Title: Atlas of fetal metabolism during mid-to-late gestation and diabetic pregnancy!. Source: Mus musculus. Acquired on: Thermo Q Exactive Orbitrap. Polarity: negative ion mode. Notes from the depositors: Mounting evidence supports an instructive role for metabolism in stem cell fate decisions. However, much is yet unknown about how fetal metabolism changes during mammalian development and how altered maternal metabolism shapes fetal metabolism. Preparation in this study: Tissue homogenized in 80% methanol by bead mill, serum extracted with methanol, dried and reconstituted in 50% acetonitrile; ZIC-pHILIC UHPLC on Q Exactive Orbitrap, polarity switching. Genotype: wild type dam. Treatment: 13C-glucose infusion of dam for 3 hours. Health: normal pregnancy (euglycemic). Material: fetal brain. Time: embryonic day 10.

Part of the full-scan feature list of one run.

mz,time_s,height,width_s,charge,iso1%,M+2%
326.042,674,6.0e4,21,-,-,-
422.087,674,4.2e4,17,-,-,-
464.097,674,4.0e4,17,-,-,-
286.013,674,3.2e4,79,-,-,-
424.019,674,3.0e4,18,-,-,-
348.024,674,2.1e4,14,-,-,-
370.019,674,2.0e4,31,-,-,-
203.049,674,1.5e4,14,-,-,-
326.030,674,1.4e4,14,-,-,-
240.889,674,1.4e4,49,-,-,-
129.999,674,1.3e4,323,-,-,-
158.943,677,9.1e4,79,-,-,-
187.119,677,2.5e4,25,-,-,-
174.917,677,2.2e4,73,-,-,-
467.107,677,2.1e4,14,-,-,-
223.024,677,2.0e4,17,-,-,-
177.942,677,1.0e4,56,-,-,-
159.113,681,3.9e4,21,-,-,-
116.982,681,3.4e4,24,-,-,-
386.033,681,2.4e4,21,-,-,-
236.921,681,1.9e4,60,-,-,-
185.044,681,1.2e4,59,-,-,-
94.976,681,1.0e4,92,-,-,-
256.908,681,9.8e3,52,-,-,-
338.988,684,8.7e4,28,-,-,-
192.919,684,4.8e4,73,-,-,-
196.928,684,4.1e4,73,-,-,-
260.892,684,2.2e4,72,-,-,-
279.072,684,1.9e4,17,-,-,-
216.915,684,1.9e4,63,-,-,-
191.049,684,1.9e4,28,-,-,-
145.949,684,1.6e4,66,-,-,-
278.890,684,1.4e4,59,-,-,-
251.019,684,1.3e4,17,-,-,-
408.890,684,1.1e4,89,-,-,-
178.939,684,1.0e4,45,-,-,-
137.949,684,1.0e4,69,-,-,-
252.924,688,5.7e4,63,-,-,-
360.970,688,1.5e4,45,-,-,-
168.990,688,1.2e4,14,-,-,-
272.018,688,1.1e4,42,-,-,-
348.911,688,1.1e4,45,-,-,-
352.895,688,9.5e3,25,-,-,-
579.026,691,2.4e5,18,1,37,23
240.870,691,1.6e5,25,-,-,-
238.869,691,1.2e5,21,-,-,-
237.870,691,1.0e5,25,-,-,-
234.871,691,9.3e4,25,-,-,-
242.872,691,6.8e4,21,-,-,-
197.008,691,5.9e4,25,-,-,-
239.871,691,5.9e4,25,-,-,-
236.869,691,5.9e4,21,-,-,-
585.046,691,5.7e4,18,-,-,-
582.036,691,5.3e4,18,1,46,-
162.892,691,3.8e4,25,-,-,-
601.009,691,3.3e4,18,-,-,-
159.893,691,2.5e4,28,-,-,-
160.891,691,2.5e4,21,-,-,-
584.042,691,2.5e4,18,-,-,-
318.847,691,2.4e4,21,-,-,-
156.894,691,2.2e4,21,-,-,-
234.913,691,2.0e4,63,-,-,-
316.847,691,1.8e4,28,-,-,-
315.848,691,1.5e4,28,-,-,-
158.892,691,1.5e4,21,-,-,-
164.894,691,1.5e4,21,-,-,-
289.009,691,1.4e4,18,-,-,-
274.906,691,1.3e4,59,-,-,-
191.012,691,1.3e4,14,-,-,-
161.893,691,1.2e4,18,-,-,-
312.849,691,1.2e4,25,-,-,-
314.847,691,1.0e4,18,-,-,-
225.003,695,7.4e4,18,-,-,-
176.941,695,6.4e4,69,-,-,-
235.024,695,2.5e4,21,-,-,-
330.901,695,1.5e4,49,-,-,-
242.913,695,1.5e4,60,-,-,-
264.908,695,1.4e4,42,-,-,-
307.995,695,1.3e4,63,-,-,-
210.917,695,1.2e4,59,-,-,-
330.913,695,1.1e4,69,-,-,-
312.891,695,1.0e4,32,-,-,-
317.847,695,9.4e3,14,-,-,-
543.950,698,8.1e4,25,1,38,18
180.957,698,4.0e4,56,-,-,-
271.472,698,3.5e4,32,-,-,-
258.891,698,2.0e4,63,-,-,-
214.939,698,1.7e4,66,-,-,-
158.975,698,1.6e4,59,-,-,-
290.029,698,1.3e4,32,-,-,-
172.916,698,1.1e4,46,-,-,-
310.902,698,9.7e3,39,-,-,-
521.982,702,1.2e5,28,1,25,17
233.030,702,1.1e5,18,-,-,-
182.956,702,6.4e4,183,-,-,-
112.014,702,5.7e4,21,-,-,-
224.915,702,4.8e4,69,-,-,-
235.036,702,3.6e4,14,-,-,-
236.040,702,3.5e4,14,-,-,-
145.013,702,3.4e4,21,-,-,-
234.033,702,3.2e4,14,-,-,-
143.914,702,2.8e4,133,-,-,-
246.929,702,2.1e4,42,-,-,-
524.992,702,1.8e4,25,-,-,-
268.071,702,1.7e4,76,-,-,-
134.972,702,1.7e4,63,-,-,-
282.906,702,1.3e4,35,-,-,-
141.965,702,1.1e4,38,-,-,-
172.975,702,1.1e4,32,-,-,-
156.938,702,9.9e3,25,-,-,-
171.029,705,6.2e4,21,-,-,-
173.035,705,3.5e4,21,-,-,-
222.914,705,3.4e4,63,-,-,-
228.931,705,2.3e4,53,-,-,-
196.894,705,2.0e4,65,-,-,-
172.032,705,1.9e4,14,-,-,-
127.039,705,1.9e4,38,-,-,-
565.931,705,1.3e4,18,-,-,-
185.941,705,1.2e4,49,-,-,-
83.993,705,1.2e4,63,-,-,-
280.873,705,1.0e4,28,-,-,-
165.942,705,1.0e4,39,-,-,-
485.198,709,3.5e4,28,-,-,-
350.860,709,1.8e4,137,-,-,-
345.127,709,1.6e4,24,-,-,-
300.902,709,1.2e4,42,-,-,-
174.039,709,1.1e4,28,-,-,-
312.902,709,1.1e4,52,-,-,-
194.951,709,1.0e4,32,-,-,-
323.145,712,8.8e4,28,-,-,-
235.953,712,6.3e4,32,-,-,-
313.930,712,1.4e4,18,-,-,-
201.076,712,1.1e4,225,-,-,-
182.936,716,8.8e4,72,-,-,-
232.924,716,8.0e4,44,-,-,-
321.014,716,2.0e4,37,-,-,-
94.969,716,1.8e4,137,-,-,-
345.029,716,1.2e4,27,-,-,-
281.021,719,3.6e4,34,-,-,-
185.027,719,3.0e4,245,-,-,-
343.062,719,2.5e4,34,-,-,-
156.065,719,2.3e4,332,-,-,-
195.050,719,2.3e4,43,-,-,-
204.088,719,2.1e4,27,-,-,-
327.031,719,2.0e4,30,-,-,-
303.012,719,1.7e4,23,-,-,-
196.909,719,1.6e4,54,-,-,-
94.955,719,1.5e4,52,-,-,-
415.230,719,1.5e4,23,-,-,-
690.056,719,1.3e4,16,-,-,-
96.994,719,1.3e4,70,-,-,-
357.026,719,1.2e4,27,-,-,-
277.056,719,1.1e4,33,-,-,-
132.966,719,1.0e4,85,-,-,-
116.961,719,9.5e3,34,-,-,-
154.061,723,1.3e5,27,-,-,-
170.996,723,1.3e5,271,-,-,-
154.946,723,9.5e4,37,-,-,-
243.074,723,7.6e4,23,-,-,-
145.143,723,7.5e4,16,-,-,-
182.955,723,7.3e4,278,-,-,-
239.139,723,7.2e4,411,1,13,-
251.062,723,6.7e4,27,-,-,-
145.077,723,5.3e4,20,-,-,-
265.045,723,5.3e4,37,-,-,-
385.015,723,5.3e4,27,-,-,-
118.050,723,4.0e4,30,-,-,-
223.087,723,3.8e4,33,-,-,-
145.118,723,3.6e4,16,-,-,-
212.088,723,3.5e4,33,-,-,-
140.982,723,3.0e4,20,-,-,-
363.020,723,2.9e4,27,-,-,-
118.926,723,2.7e4,74,-,-,-
476.144,723,2.5e4,27,-,-,-
205.085,723,2.5e4,33,-,-,-
381.202,723,2.4e4,34,-,-,-
455.126,723,2.4e4,20,-,-,-
208.934,723,2.1e4,47,-,-,-
95.004,723,1.9e4,234,-,-,-
252.081,723,1.8e4,30,-,-,-
171.076,723,1.7e4,316,-,-,-
226.108,723,1.6e4,136,-,-,-
188.092,723,1.5e4,106,-,-,-
301.064,723,1.5e4,26,-,-,-
449.107,723,1.4e4,20,-,-,-
447.007,723,1.4e4,20,-,-,-
164.034,723,1.3e4,41,-,-,-
378.998,723,1.3e4,20,-,-,-
427.007,723,1.3e4,16,-,-,-
233.102,723,1.3e4,48,-,-,-
396.165,723,1.3e4,26,-,-,-
155.946,723,1.2e4,27,-,-,-
482.979,723,1.2e4,16,-,-,-
262.144,723,1.0e4,23,-,-,-
194.977,723,9.5e3,31,-,-,-
229.080,726,1.3e5,23,-,-,-
331.183,726,1.2e5,23,1,21,13
219.065,726,1.2e5,30,-,-,-
117.927,726,1.1e5,81,1,8,-
241.085,726,8.9e4,23,-,-,-
182.991,726,8.0e4,23,-,-,-
433.143,726,7.4e4,20,-,-,-
115.919,726,7.2e4,23,-,-,-
411.149,726,6.7e4,20,1,23,-
291.203,726,6.0e4,20,-,-,-
347.160,726,5.4e4,20,-,-,-
146.094,726,5.2e4,20,-,-,-
285.038,726,5.2e4,34,-,-,-
356.185,726,4.6e4,20,-,-,-
96.959,726,4.6e4,67,-,-,-
114.933,726,4.6e4,84,-,-,-
397.040,726,4.2e4,23,-,-,-
281.030,726,4.1e4,23,-,-,-
427.127,726,3.9e4,20,-,-,-
321.058,726,3.9e4,13,-,-,-
353.177,726,3.8e4,20,-,-,-
419.149,726,3.3e4,16,-,-,-
238.108,726,3.2e4,126,-,-,-
334.141,726,3.2e4,27,-,-,-
182.974,726,3.0e4,316,-,-,-
351.182,726,3.0e4,23,-,-,-
413.131,726,3.0e4,23,-,-,-
433.130,726,2.8e4,23,-,-,-
343.034,726,2.8e4,33,-,-,-
340.183,726,2.7e4,20,-,-,-
397.167,726,2.2e4,13,-,-,-
345.059,726,2.1e4,26,-,-,-
201.033,726,2.1e4,20,-,-,-
267.036,726,1.9e4,23,-,-,-
459.278,726,1.9e4,13,-,-,-
531.108,726,1.9e4,20,-,-,-
579.237,726,1.8e4,13,-,-,-
453.124,726,1.8e4,20,-,-,-
100.932,726,1.8e4,23,-,-,-
437.147,726,1.6e4,20,-,-,-
135.029,726,1.4e4,67,-,-,-
235.120,726,1.4e4,20,-,-,-
122.023,726,1.2e4,387,-,-,-
199.069,726,1.2e4,13,-,-,-
515.247,726,1.2e4,13,-,-,-
417.154,726,1.2e4,13,-,-,-
213.185,726,1.2e4,243,-,-,-
187.060,726,1.1e4,23,-,-,-
201.064,726,1.1e4,16,-,-,-
260.129,726,9.8e3,24,-,-,-
307.028,726,9.6e3,23,-,-,-
203.088,729,1.8e5,30,-,-,-
195.905,729,1.7e5,81,-,-,-
287.038,729,7.2e4,30,-,-,-
145.051,729,7.0e4,13,-,-,-
192.910,729,5.8e4,81,-,-,-
245.023,729,5.6e4,23,-,-,-
243.081,729,5.6e4,30,-,-,-
145.091,729,5.3e4,20,-,-,-
371.175,729,5.1e4,20,-,-,-
269.072,729,4.7e4,27,-,-,-
291.055,729,4.6e4,27,-,-,-
269.060,729,3.7e4,30,-,-,-
293.175,729,3.6e4,105,-,-,-
184.986,729,2.9e4,40,-,-,-
145.086,729,2.5e4,30,-,-,-
305.037,729,2.4e4,34,-,-,-
94.955,729,2.1e4,397,-,-,-
145.122,729,2.0e4,16,-,-,-
245.054,729,2.0e4,20,-,-,-
139.006,729,1.8e4,250,-,-,-
260.910,729,1.3e4,126,-,-,-
581.219,729,1.1e4,13,-,-,-
127.947,729,1.1e4,155,-,-,-
235.181,729,1.0e4,20,-,-,-
128.070,729,1.0e4,260,-,-,-
261.149,729,1.0e4,288,-,-,-
196.902,732,4.0e4,84,-,-,-
278.920,732,3.0e4,102,-,-,-
309.052,732,2.7e4,34,-,-,-
290.893,732,2.1e4,105,-,-,-
116.913,732,1.2e4,37,-,-,-
99.924,732,1.2e4,37,-,-,-
379.042,732,1.1e4,23,-,-,-
272.883,736,1.5e5,116,-,-,-
183.027,736,6.3e4,53,-,-,-
273.883,736,2.9e4,123,-,-,-
356.897,736,1.9e4,122,-,-,-
351.009,736,1.7e4,33,-,-,-
457.019,736,1.3e4,33,-,-,-
175.024,736,1.3e4,26,-,-,-
488.136,739,3.4e4,16,-,-,-
112.003,739,3.0e4,19,-,-,-
510.116,739,2.5e4,16,-,-,-
183.988,739,2.2e4,16,-,-,-
274.880,739,1.4e4,95,-,-,-
185.008,739,1.2e4,13,-,-,-
210.991,739,1.1e4,13,-,-,-
364.026,742,1.4e5,16,1,13,-
418.039,742,1.3e5,16,-,-,-
440.020,742,1.1e5,20,1,16,-
216.050,742,8.1e4,19,-,-,-
424.035,742,8.0e4,16,-,-,-
663.114,742,7.5e4,16,-,-,-
110.023,742,6.2e4,19,-,-,-
198.987,742,5.6e4,20,-,-,-
358.008,742,4.9e4,19,-,-,-
462.003,742,4.8e4,20,-,-,-
440.007,742,4.6e4,19,-,-,-
358.018,742,4.6e4,16,-,-,-
461.988,742,4.6e4,20,-,-,-
531.149,742,4.1e4,19,-,-,-
502.012,742,3.8e4,13,-,-,-
172.060,742,2.8e4,16,-,-,-
80.016,742,2.5e4,13,-,-,-
233.030,742,2.5e4,23,-,-,-
138.986,742,2.4e4,141,-,-,-
160.530,742,2.4e4,13,-,-,-
182.980,742,2.3e4,109,-,-,-
380.000,742,2.2e4,16,-,-,-
386.007,742,2.2e4,19,-,-,-
483.984,742,2.1e4,16,-,-,-
423.038,742,2.1e4,26,-,-,-
553.132,742,1.9e4,16,-,-,-
477.966,742,1.5e4,16,-,-,-
338.886,742,1.3e4,50,-,-,-
316.889,742,1.3e4,129,-,-,-
269.212,742,1.3e4,319,-,-,-
269.248,742,1.2e4,126,-,-,-
126.055,742,1.2e4,329,-,-,-
85.003,742,1.0e4,216,-,-,-
221.081,742,9.5e3,184,-,-,-
240.051,746,1.8e5,16,1,18,-
94.992,746,1.1e5,122,-,-,-
342.031,746,7.8e4,19,-,-,-
641.131,746,6.9e4,16,-,-,-
320.081,746,6.8e4,16,-,-,-
324.075,746,5.2e4,16,-,-,-
128.526,746,5.0e4,16,-,-,-
319.907,746,4.9e4,19,-,-,-
146.045,746,4.5e4,33,-,-,-
419.987,746,4.1e4,16,-,-,-
364.013,746,3.9e4,19,1,34,-
609.128,746,3.0e4,16,-,-,-
320.087,746,2.7e4,13,-,-,-
137.531,746,2.6e4,13,-,-,-
225.999,746,2.3e4,19,-,-,-
184.060,746,2.0e4,310,-,-,-
455.985,746,1.6e4,13,-,-,-
379.989,746,1.5e4,13,-,-,-
385.995,746,1.3e4,16,-,-,-
360.042,746,1.1e4,13,-,-,-
494.173,749,8.1e4,20,1,20,-
516.157,749,5.7e4,20,1,25,-
538.139,749,2.4e4,16,-,-,-
592.149,749,2.3e4,16,-,-,-
614.131,749,1.6e4,16,-,-,-
252.014,749,1.6e4,13,-,-,-
341.178,749,1.3e4,16,-,-,-
341.191,752,3.2e4,23,-,-,-
336.898,752,3.0e4,155,-,-,-
411.089,752,2.3e4,215,-,-,-
391.039,752,1.8e4,27,-,-,-
156.077,755,3.1e4,27,-,-,-
173.164,755,3.0e4,24,-,-,-
211.059,755,2.9e4,34,-,-,-
173.111,755,2.7e4,24,-,-,-
173.127,755,1.9e4,13,-,-,-
104.999,755,1.2e4,281,-,-,-
355.054,755,9.9e3,27,-,-,-
369.197,759,1.5e5,20,1,14,-
271.081,759,1.4e5,30,1,7,-
347.215,759,1.3e5,20,1,14,-
293.063,759,1.2e5,30,1,7,-
213.083,759,9.0e4,30,-,-,-
235.078,759,8.3e4,31,-,-,-
229.061,759,7.6e4,30,-,-,-
173.956,759,7.5e4,193,1,13,-
174.101,759,6.3e4,27,-,-,-
384.192,759,5.4e4,30,1,16,-
178.059,759,5.2e4,30,-,-,-
257.086,759,4.7e4,34,-,-,-
315.044,759,3.9e4,34,-,-,-
445.192,759,3.8e4,20,-,-,-
301.050,759,3.8e4,31,-,-,-
391.179,759,3.5e4,20,-,-,-
293.050,759,3.0e4,24,-,-,-
521.326,759,2.9e4,17,-,-,-
369.185,759,2.8e4,20,-,-,-
467.174,759,2.5e4,20,-,-,-
362.147,759,2.3e4,34,-,-,-
373.065,759,2.1e4,30,-,-,-
319.048,759,2.1e4,34,-,-,-
315.032,759,2.0e4,31,-,-,-
251.094,759,2.0e4,27,-,-,-
295.042,759,1.6e4,24,-,-,-
391.166,759,1.6e4,20,-,-,-
335.025,759,1.6e4,27,-,-,-
385.161,759,1.4e4,13,-,-,-
451.042,759,1.4e4,24,-,-,-
489.157,759,1.4e4,13,-,-,-
337.027,759,1.3e4,30,-,-,-
215.081,759,1.3e4,20,-,-,-
331.009,759,1.1e4,27,-,-,-
239.019,759,1.1e4,36,-,-,-
